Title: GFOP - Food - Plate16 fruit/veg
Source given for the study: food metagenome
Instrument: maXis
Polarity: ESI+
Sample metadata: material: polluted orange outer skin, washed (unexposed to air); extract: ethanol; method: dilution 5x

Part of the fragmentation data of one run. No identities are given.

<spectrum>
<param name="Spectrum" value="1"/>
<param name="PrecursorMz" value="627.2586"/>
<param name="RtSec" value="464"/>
<ions>
<ion mz="163.0389" intensity="6"/>
<ion mz="255.0972" intensity="6"/>
<ion mz="280.0172" intensity="10"/>
<ion mz="283.0936" intensity="11"/>
<ion mz="284.0950" intensity="7"/>
<ion mz="315.1186" intensity="13"/>
<ion mz="395.9752" intensity="6"/>
<ion mz="435.2126" intensity="9"/>
<ion mz="457.9909" intensity="6"/>
<ion mz="542.0158" intensity="7"/>
<ion mz="623.0313" intensity="8"/>
<ion mz="624.0323" intensity="100"/>
<ion mz="625.0358" intensity="16"/>
<ion mz="627.2578" intensity="13"/>
</ions>
</spectrum>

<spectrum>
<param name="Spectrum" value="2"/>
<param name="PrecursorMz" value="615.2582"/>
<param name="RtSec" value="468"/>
<ions>
<ion mz="135.1179" intensity="9"/>
<ion mz="153.1271" intensity="18"/>
<ion mz="154.1305" intensity="7"/>
<ion mz="163.0401" intensity="5"/>
<ion mz="175.0403" intensity="6"/>
<ion mz="187.0367" intensity="6"/>
<ion mz="189.0547" intensity="30"/>
<ion mz="190.0570" intensity="5"/>
<ion mz="201.0551" intensity="9"/>
<ion mz="203.0330" intensity="64"/>
<ion mz="204.0362" intensity="5"/>
<ion mz="215.0341" intensity="6"/>
<ion mz="243.1017" intensity="100"/>
<ion mz="244.1055" intensity="15"/>
</ions>
</spectrum>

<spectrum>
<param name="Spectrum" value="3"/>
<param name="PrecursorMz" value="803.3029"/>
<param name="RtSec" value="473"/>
<ions>
<ion mz="189.0586" intensity="1"/>
<ion mz="190.0585" intensity="1"/>
<ion mz="243.1011" intensity="2"/>
<ion mz="244.1059" intensity="2"/>
<ion mz="261.1111" intensity="2"/>
<ion mz="262.1149" intensity="2"/>
<ion mz="283.0943" intensity="13"/>
<ion mz="284.0928" intensity="1"/>
<ion mz="472.1506" intensity="1"/>
<ion mz="515.1936" intensity="1"/>
<ion mz="543.1990" intensity="51"/>
<ion mz="544.2012" intensity="15"/>
<ion mz="545.2065" intensity="3"/>
<ion mz="803.3032" intensity="100"/>
</ions>
</spectrum>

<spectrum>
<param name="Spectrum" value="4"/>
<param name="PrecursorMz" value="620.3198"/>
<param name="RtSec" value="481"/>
<ions>
<ion mz="189.0530" intensity="6"/>
<ion mz="203.0328" intensity="7"/>
<ion mz="283.0930" intensity="14"/>
<ion mz="331.9536" intensity="8"/>
<ion mz="351.9607" intensity="8"/>
<ion mz="393.9716" intensity="19"/>
<ion mz="413.9771" intensity="11"/>
<ion mz="415.9724" intensity="12"/>
<ion mz="455.9884" intensity="17"/>
<ion mz="475.9925" intensity="21"/>
<ion mz="477.9886" intensity="39"/>
<ion mz="540.0060" intensity="100"/>
<ion mz="541.0098" intensity="13"/>
<ion mz="558.0174" intensity="32"/>
</ions>
</spectrum>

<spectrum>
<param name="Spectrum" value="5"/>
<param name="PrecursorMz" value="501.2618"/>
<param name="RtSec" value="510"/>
<ions>
<ion mz="203.0549" intensity="5"/>
<ion mz="283.0930" intensity="100"/>
<ion mz="284.1012" intensity="15"/>
<ion mz="501.2593" intensity="40"/>
</ions>
</spectrum>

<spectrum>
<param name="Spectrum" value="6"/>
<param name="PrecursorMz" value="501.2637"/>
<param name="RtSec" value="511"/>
<ions>
<ion mz="283.0860" intensity="50"/>
<ion mz="287.0820" intensity="66"/>
<ion mz="499.3747" intensity="100"/>
<ion mz="501.2670" intensity="47"/>
</ions>
</spectrum>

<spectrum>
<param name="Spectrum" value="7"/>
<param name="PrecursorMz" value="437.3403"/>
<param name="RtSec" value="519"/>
<ions>
<ion mz="81.0725" intensity="4"/>
<ion mz="109.1015" intensity="4"/>
<ion mz="111.0788" intensity="4"/>
<ion mz="123.0806" intensity="4"/>
<ion mz="135.0804" intensity="5"/>
<ion mz="135.1156" intensity="4"/>
<ion mz="137.0929" intensity="7"/>
<ion mz="149.0984" intensity="10"/>
<ion mz="159.1180" intensity="5"/>
<ion mz="163.1097" intensity="13"/>
<ion mz="175.1544" intensity="4"/>
<ion mz="201.1649" intensity="5"/>
<ion mz="219.1743" intensity="100"/>
<ion mz="220.1771" intensity="26"/>
</ions>
</spectrum>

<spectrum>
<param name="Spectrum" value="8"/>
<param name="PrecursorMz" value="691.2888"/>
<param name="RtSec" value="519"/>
<ions>
<ion mz="240.0020" intensity="20"/>
<ion mz="337.1407" intensity="27"/>
<ion mz="355.1552" intensity="5"/>
<ion mz="377.1382" intensity="19"/>
<ion mz="378.1380" intensity="5"/>
<ion mz="489.2597" intensity="8"/>
<ion mz="490.2655" intensity="5"/>
<ion mz="538.1596" intensity="100"/>
<ion mz="539.1647" intensity="49"/>
<ion mz="540.1588" intensity="11"/>
<ion mz="575.4996" intensity="6"/>
<ion mz="597.4995" intensity="5"/>
<ion mz="691.2831" intensity="70"/>
</ions>
</spectrum>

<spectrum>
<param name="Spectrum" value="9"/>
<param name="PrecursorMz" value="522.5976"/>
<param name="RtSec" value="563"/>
<ions>
<ion mz="270.3163" intensity="3"/>
<ion mz="522.5959" intensity="100"/>
</ions>
</spectrum>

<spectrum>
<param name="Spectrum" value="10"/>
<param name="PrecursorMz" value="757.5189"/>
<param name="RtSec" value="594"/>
<ions>
<ion mz="184.0733" intensity="32"/>
<ion mz="203.0517" intensity="4"/>
<ion mz="337.1603" intensity="4"/>
<ion mz="629.4496" intensity="6"/>
<ion mz="631.5582" intensity="12"/>
<ion mz="737.5018" intensity="6"/>
<ion mz="755.4475" intensity="9"/>
<ion mz="757.5203" intensity="100"/>
</ions>
</spectrum>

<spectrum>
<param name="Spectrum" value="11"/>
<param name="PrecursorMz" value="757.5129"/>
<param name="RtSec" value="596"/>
<ions>
<ion mz="175.1299" intensity="7"/>
<ion mz="184.0738" intensity="28"/>
<ion mz="389.2545" intensity="5"/>
<ion mz="447.2892" intensity="4"/>
<ion mz="563.3739" intensity="4"/>
<ion mz="631.5633" intensity="8"/>
<ion mz="755.4607" intensity="7"/>
<ion mz="757.5193" intensity="100"/>
</ions>
</spectrum>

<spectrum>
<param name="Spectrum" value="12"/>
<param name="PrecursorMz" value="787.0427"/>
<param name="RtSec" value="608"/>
<ions>
<ion mz="117.0947" intensity="4"/>
<ion mz="175.1270" intensity="3"/>
<ion mz="184.0732" intensity="13"/>
<ion mz="447.2961" intensity="6"/>
<ion mz="505.3345" intensity="3"/>
<ion mz="563.3797" intensity="4"/>
<ion mz="621.4210" intensity="4"/>
<ion mz="679.4550" intensity="5"/>
<ion mz="785.5269" intensity="22"/>
<ion mz="787.0411" intensity="100"/>
</ions>
</spectrum>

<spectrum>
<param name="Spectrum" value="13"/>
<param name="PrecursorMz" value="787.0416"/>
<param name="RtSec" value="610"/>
<ions>
<ion mz="117.0920" intensity="5"/>
<ion mz="184.0743" intensity="28"/>
<ion mz="389.2528" intensity="5"/>
<ion mz="447.2935" intensity="4"/>
<ion mz="563.3725" intensity="4"/>
<ion mz="680.4612" intensity="4"/>
<ion mz="785.5289" intensity="21"/>
<ion mz="787.0385" intensity="100"/>
</ions>
</spectrum>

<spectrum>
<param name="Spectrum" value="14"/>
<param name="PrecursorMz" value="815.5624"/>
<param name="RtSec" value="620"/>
<ions>
<ion mz="117.0890" intensity="3"/>
<ion mz="157.1018" intensity="2"/>
<ion mz="175.1327" intensity="2"/>
<ion mz="184.0728" intensity="2"/>
<ion mz="186.1282" intensity="3"/>
<ion mz="389.2513" intensity="3"/>
<ion mz="447.2900" intensity="4"/>
<ion mz="505.3322" intensity="5"/>
<ion mz="549.4868" intensity="2"/>
<ion mz="563.3856" intensity="4"/>
<ion mz="575.5202" intensity="2"/>
<ion mz="631.5663" intensity="4"/>
<ion mz="679.4632" intensity="3"/>
<ion mz="815.5597" intensity="100"/>
</ions>
</spectrum>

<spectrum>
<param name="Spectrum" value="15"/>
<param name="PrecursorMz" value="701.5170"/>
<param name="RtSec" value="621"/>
<ions>
<ion mz="95.0869" intensity="13"/>
<ion mz="148.9988" intensity="13"/>
<ion mz="183.0425" intensity="13"/>
<ion mz="203.0524" intensity="13"/>
<ion mz="239.2381" intensity="10"/>
<ion mz="263.2326" intensity="14"/>
<ion mz="313.2739" intensity="12"/>
<ion mz="573.4858" intensity="11"/>
<ion mz="575.5040" intensity="100"/>
<ion mz="576.5068" intensity="52"/>
<ion mz="577.5233" intensity="41"/>
<ion mz="578.5258" intensity="11"/>
<ion mz="600.5074" intensity="20"/>
<ion mz="601.5087" intensity="13"/>
</ions>
</spectrum>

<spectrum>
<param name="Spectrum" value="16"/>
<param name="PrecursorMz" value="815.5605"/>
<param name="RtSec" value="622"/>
<ions>
<ion mz="157.0979" intensity="3"/>
<ion mz="184.0725" intensity="8"/>
<ion mz="447.2874" intensity="4"/>
<ion mz="505.3327" intensity="4"/>
<ion mz="549.4955" intensity="4"/>
<ion mz="563.3742" intensity="3"/>
<ion mz="621.4121" intensity="6"/>
<ion mz="629.5493" intensity="3"/>
<ion mz="631.5700" intensity="5"/>
<ion mz="671.6064" intensity="3"/>
<ion mz="679.4573" intensity="3"/>
<ion mz="680.4572" intensity="3"/>
<ion mz="815.5616" intensity="100"/>
</ions>
</spectrum>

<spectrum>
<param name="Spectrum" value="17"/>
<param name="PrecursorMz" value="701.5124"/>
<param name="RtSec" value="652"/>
<ions>
<ion mz="95.0867" intensity="11"/>
<ion mz="148.9974" intensity="14"/>
<ion mz="203.0509" intensity="13"/>
<ion mz="239.2332" intensity="12"/>
<ion mz="263.2328" intensity="9"/>
<ion mz="314.2772" intensity="11"/>
<ion mz="551.5026" intensity="9"/>
<ion mz="573.4805" intensity="12"/>
<ion mz="575.5039" intensity="100"/>
<ion mz="576.5093" intensity="52"/>
<ion mz="577.5129" intensity="29"/>
<ion mz="600.5192" intensity="10"/>
<ion mz="698.4803" intensity="16"/>
<ion mz="699.4853" intensity="13"/>
</ions>
</spectrum>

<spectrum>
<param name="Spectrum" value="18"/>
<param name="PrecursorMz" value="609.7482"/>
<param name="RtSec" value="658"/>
<ions>
<ion mz="117.0893" intensity="3"/>
<ion mz="175.1427" intensity="3"/>
<ion mz="203.0513" intensity="5"/>
<ion mz="389.2540" intensity="4"/>
<ion mz="409.2669" intensity="4"/>
<ion mz="447.2962" intensity="5"/>
<ion mz="505.3278" intensity="4"/>
<ion mz="563.3715" intensity="3"/>
<ion mz="609.7466" intensity="100"/>
</ions>
</spectrum>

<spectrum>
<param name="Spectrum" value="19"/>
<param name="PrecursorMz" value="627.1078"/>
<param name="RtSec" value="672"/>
<ions>
<ion mz="389.2504" intensity="7"/>
<ion mz="430.2864" intensity="5"/>
<ion mz="467.3086" intensity="6"/>
<ion mz="525.3685" intensity="6"/>
<ion mz="542.0099" intensity="7"/>
<ion mz="560.0254" intensity="6"/>
<ion mz="563.3801" intensity="9"/>
<ion mz="623.0314" intensity="7"/>
<ion mz="624.0327" intensity="100"/>
<ion mz="624.3771" intensity="7"/>
<ion mz="625.0394" intensity="13"/>
<ion mz="625.3953" intensity="10"/>
</ions>
</spectrum>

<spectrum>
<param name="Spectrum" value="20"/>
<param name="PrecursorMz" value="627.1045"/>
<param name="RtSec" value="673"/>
<ions>
<ion mz="322.2073" intensity="9"/>
<ion mz="380.2509" intensity="12"/>
<ion mz="389.2571" intensity="13"/>
<ion mz="439.2846" intensity="10"/>
<ion mz="447.2883" intensity="20"/>
<ion mz="496.8393" intensity="11"/>
<ion mz="542.0126" intensity="12"/>
<ion mz="559.0206" intensity="9"/>
<ion mz="621.4138" intensity="14"/>
<ion mz="623.0278" intensity="18"/>
<ion mz="623.3741" intensity="10"/>
<ion mz="623.4946" intensity="10"/>
<ion mz="624.0324" intensity="100"/>
<ion mz="625.0386" intensity="14"/>
</ions>
</spectrum>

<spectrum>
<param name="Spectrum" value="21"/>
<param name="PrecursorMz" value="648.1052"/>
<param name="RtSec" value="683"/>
<ions>
<ion mz="337.0995" intensity="5"/>
<ion mz="351.2245" intensity="4"/>
<ion mz="389.2537" intensity="5"/>
<ion mz="447.2922" intensity="6"/>
<ion mz="467.3031" intensity="4"/>
<ion mz="467.8133" intensity="4"/>
<ion mz="648.1047" intensity="100"/>
</ions>
</spectrum>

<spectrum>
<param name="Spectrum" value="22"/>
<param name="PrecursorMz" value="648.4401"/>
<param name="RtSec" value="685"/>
<ions>
<ion mz="215.1433" intensity="3"/>
<ion mz="342.2122" intensity="3"/>
<ion mz="380.2379" intensity="3"/>
<ion mz="380.7447" intensity="2"/>
<ion mz="389.2452" intensity="7"/>
<ion mz="409.2653" intensity="4"/>
<ion mz="447.2900" intensity="6"/>
<ion mz="505.3353" intensity="4"/>
<ion mz="525.3522" intensity="3"/>
<ion mz="563.3832" intensity="3"/>
<ion mz="621.4210" intensity="3"/>
<ion mz="632.7560" intensity="3"/>
<ion mz="648.4384" intensity="100"/>
</ions>
</spectrum>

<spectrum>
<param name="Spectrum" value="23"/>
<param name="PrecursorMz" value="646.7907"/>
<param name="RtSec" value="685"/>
<ions>
<ion mz="351.2223" intensity="65"/>
<ion mz="389.2483" intensity="67"/>
<ion mz="409.2652" intensity="51"/>
<ion mz="438.2844" intensity="100"/>
<ion mz="447.2889" intensity="61"/>
<ion mz="467.3156" intensity="51"/>
<ion mz="563.3851" intensity="65"/>
<ion mz="621.4183" intensity="74"/>
</ions>
</spectrum>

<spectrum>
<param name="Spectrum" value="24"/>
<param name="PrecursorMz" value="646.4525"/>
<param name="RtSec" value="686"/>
<ions>
<ion mz="87.0452" intensity="46"/>
<ion mz="117.0928" intensity="49"/>
<ion mz="351.2249" intensity="50"/>
<ion mz="380.2457" intensity="55"/>
<ion mz="409.2658" intensity="100"/>
<ion mz="447.2870" intensity="79"/>
<ion mz="467.3080" intensity="98"/>
<ion mz="505.3233" intensity="51"/>
<ion mz="525.3429" intensity="72"/>
<ion mz="603.4034" intensity="51"/>
<ion mz="621.4170" intensity="63"/>
<ion mz="632.4584" intensity="68"/>
</ions>
</spectrum>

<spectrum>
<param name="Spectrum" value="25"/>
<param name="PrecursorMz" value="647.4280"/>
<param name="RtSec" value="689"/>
<ions>
<ion mz="175.1356" intensity="10"/>
<ion mz="380.2499" intensity="11"/>
<ion mz="380.7550" intensity="14"/>
<ion mz="389.2497" intensity="14"/>
<ion mz="417.2502" intensity="7"/>
<ion mz="429.2834" intensity="8"/>
<ion mz="447.2955" intensity="12"/>
<ion mz="505.3345" intensity="12"/>
<ion mz="525.3479" intensity="12"/>
<ion mz="563.3806" intensity="10"/>
<ion mz="632.0864" intensity="7"/>
<ion mz="647.4213" intensity="100"/>
</ions>
</spectrum>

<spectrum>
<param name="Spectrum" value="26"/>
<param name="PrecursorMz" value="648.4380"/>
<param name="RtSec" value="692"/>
<ions>
<ion mz="389.2491" intensity="5"/>
<ion mz="409.2681" intensity="8"/>
<ion mz="447.2961" intensity="7"/>
<ion mz="467.3072" intensity="9"/>
<ion mz="648.4373" intensity="100"/>
</ions>
</spectrum>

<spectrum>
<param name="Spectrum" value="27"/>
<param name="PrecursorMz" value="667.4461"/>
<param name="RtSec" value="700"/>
<ions>
<ion mz="87.0443" intensity="4"/>
<ion mz="117.0942" intensity="3"/>
<ion mz="186.1221" intensity="3"/>
<ion mz="313.1951" intensity="4"/>
<ion mz="389.2424" intensity="3"/>
<ion mz="409.2704" intensity="3"/>
<ion mz="438.2809" intensity="6"/>
<ion mz="438.7919" intensity="3"/>
<ion mz="447.2983" intensity="3"/>
<ion mz="467.3159" intensity="5"/>
<ion mz="505.3387" intensity="3"/>
<ion mz="621.4139" intensity="4"/>
<ion mz="651.4285" intensity="4"/>
<ion mz="667.4486" intensity="100"/>
</ions>
</spectrum>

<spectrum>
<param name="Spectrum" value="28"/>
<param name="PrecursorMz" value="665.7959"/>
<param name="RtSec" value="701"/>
<ions>
<ion mz="117.0924" intensity="43"/>
<ion mz="371.2379" intensity="50"/>
<ion mz="409.2672" intensity="100"/>
<ion mz="409.7650" intensity="54"/>
<ion mz="423.2682" intensity="69"/>
<ion mz="447.2962" intensity="56"/>
<ion mz="452.2853" intensity="63"/>
<ion mz="467.3021" intensity="44"/>
<ion mz="475.2911" intensity="51"/>
<ion mz="505.3350" intensity="67"/>
<ion mz="649.4217" intensity="65"/>
<ion mz="651.7719" intensity="91"/>
<ion mz="652.1136" intensity="44"/>
</ions>
</spectrum>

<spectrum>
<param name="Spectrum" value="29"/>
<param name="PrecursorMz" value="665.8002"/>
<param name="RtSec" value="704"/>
<ions>
<ion mz="136.0611" intensity="56"/>
<ion mz="233.1729" intensity="75"/>
<ion mz="394.2493" intensity="64"/>
<ion mz="400.2640" intensity="56"/>
<ion mz="409.2659" intensity="56"/>
<ion mz="438.2828" intensity="62"/>
<ion mz="438.7851" intensity="87"/>
<ion mz="447.2926" intensity="100"/>
<ion mz="467.3124" intensity="79"/>
<ion mz="505.3245" intensity="68"/>
<ion mz="622.0406" intensity="67"/>
<ion mz="622.4220" intensity="60"/>
<ion mz="651.4263" intensity="62"/>
<ion mz="651.7669" intensity="59"/>
</ions>
</spectrum>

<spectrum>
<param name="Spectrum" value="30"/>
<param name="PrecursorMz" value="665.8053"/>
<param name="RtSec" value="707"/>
<ions>
<ion mz="158.9627" intensity="24"/>
<ion mz="439.2000" intensity="26"/>
<ion mz="447.2877" intensity="25"/>
<ion mz="495.2673" intensity="100"/>
<ion mz="496.2702" intensity="29"/>
<ion mz="551.3298" intensity="93"/>
<ion mz="552.3328" intensity="31"/>
<ion mz="607.3887" intensity="83"/>
<ion mz="608.3885" intensity="36"/>
<ion mz="663.4518" intensity="33"/>
</ions>
</spectrum>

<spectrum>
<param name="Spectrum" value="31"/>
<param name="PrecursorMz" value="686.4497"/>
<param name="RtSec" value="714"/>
<ions>
<ion mz="87.0450" intensity="5"/>
<ion mz="394.2360" intensity="5"/>
<ion mz="417.2477" intensity="6"/>
<ion mz="423.2672" intensity="10"/>
<ion mz="429.2753" intensity="5"/>
<ion mz="475.2957" intensity="8"/>
<ion mz="481.3088" intensity="5"/>
<ion mz="496.3293" intensity="5"/>
<ion mz="533.3266" intensity="9"/>
<ion mz="568.3695" intensity="5"/>
<ion mz="670.7821" intensity="7"/>
<ion mz="671.1086" intensity="5"/>
<ion mz="671.7840" intensity="4"/>
<ion mz="686.4516" intensity="100"/>
</ions>
</spectrum>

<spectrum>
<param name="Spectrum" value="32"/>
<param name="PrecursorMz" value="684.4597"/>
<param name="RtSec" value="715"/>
<ions>
<ion mz="409.2673" intensity="75"/>
<ion mz="475.2807" intensity="55"/>
<ion mz="496.8378" intensity="51"/>
<ion mz="539.3516" intensity="68"/>
<ion mz="568.3658" intensity="59"/>
<ion mz="591.3764" intensity="73"/>
<ion mz="649.4218" intensity="100"/>
<ion mz="671.1207" intensity="75"/>
<ion mz="679.4624" intensity="56"/>
</ions>
</spectrum>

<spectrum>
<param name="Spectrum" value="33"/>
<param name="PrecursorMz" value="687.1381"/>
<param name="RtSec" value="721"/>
<ions>
<ion mz="331.2070" intensity="4"/>
<ion mz="351.2271" intensity="4"/>
<ion mz="359.2106" intensity="3"/>
<ion mz="380.2462" intensity="5"/>
<ion mz="409.7602" intensity="4"/>
<ion mz="423.2700" intensity="4"/>
<ion mz="438.2803" intensity="4"/>
<ion mz="447.2965" intensity="8"/>
<ion mz="525.3457" intensity="4"/>
<ion mz="559.5134" intensity="3"/>
<ion mz="563.3673" intensity="3"/>
<ion mz="621.4246" intensity="5"/>
<ion mz="685.4362" intensity="16"/>
<ion mz="687.1342" intensity="100"/>
</ions>
</spectrum>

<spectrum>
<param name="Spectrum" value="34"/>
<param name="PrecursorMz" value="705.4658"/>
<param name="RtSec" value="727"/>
<ions>
<ion mz="423.2670" intensity="7"/>
<ion mz="452.2845" intensity="8"/>
<ion mz="475.2878" intensity="6"/>
<ion mz="476.2949" intensity="6"/>
<ion mz="481.8109" intensity="8"/>
<ion mz="510.3298" intensity="7"/>
<ion mz="533.3259" intensity="7"/>
<ion mz="568.8682" intensity="8"/>
<ion mz="690.1226" intensity="8"/>
<ion mz="690.4603" intensity="8"/>
<ion mz="705.4672" intensity="100"/>
</ions>
</spectrum>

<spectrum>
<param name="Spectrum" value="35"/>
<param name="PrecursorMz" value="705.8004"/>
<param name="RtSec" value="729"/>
<ions>
<ion mz="417.2458" intensity="4"/>
<ion mz="423.2689" intensity="4"/>
<ion mz="452.2778" intensity="5"/>
<ion mz="510.3293" intensity="4"/>
<ion mz="510.8373" intensity="5"/>
<ion mz="533.3290" intensity="4"/>
<ion mz="568.8718" intensity="6"/>
<ion mz="591.3698" intensity="5"/>
<ion mz="649.4144" intensity="5"/>
<ion mz="655.9327" intensity="5"/>
<ion mz="690.1310" intensity="4"/>
<ion mz="690.4605" intensity="7"/>
<ion mz="690.7941" intensity="8"/>
<ion mz="705.7985" intensity="100"/>
</ions>
</spectrum>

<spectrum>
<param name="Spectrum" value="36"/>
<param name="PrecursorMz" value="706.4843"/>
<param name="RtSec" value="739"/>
<ions>
<ion mz="380.2451" intensity="6"/>
<ion mz="409.2719" intensity="6"/>
<ion mz="447.3077" intensity="5"/>
<ion mz="467.3055" intensity="7"/>
<ion mz="679.4580" intensity="5"/>
<ion mz="706.4840" intensity="100"/>
</ions>
</spectrum>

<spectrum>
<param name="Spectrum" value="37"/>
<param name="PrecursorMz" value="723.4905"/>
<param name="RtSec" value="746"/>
<ions>
<ion mz="148.9987" intensity="100"/>
<ion mz="452.7928" intensity="23"/>
<ion mz="575.5079" intensity="21"/>
<ion mz="577.5219" intensity="20"/>
<ion mz="597.4882" intensity="42"/>
<ion mz="598.4918" intensity="26"/>
<ion mz="599.5002" intensity="21"/>
<ion mz="685.4348" intensity="27"/>
<ion mz="706.4835" intensity="19"/>
<ion mz="721.4800" intensity="64"/>
<ion mz="723.4883" intensity="85"/>
</ions>
</spectrum>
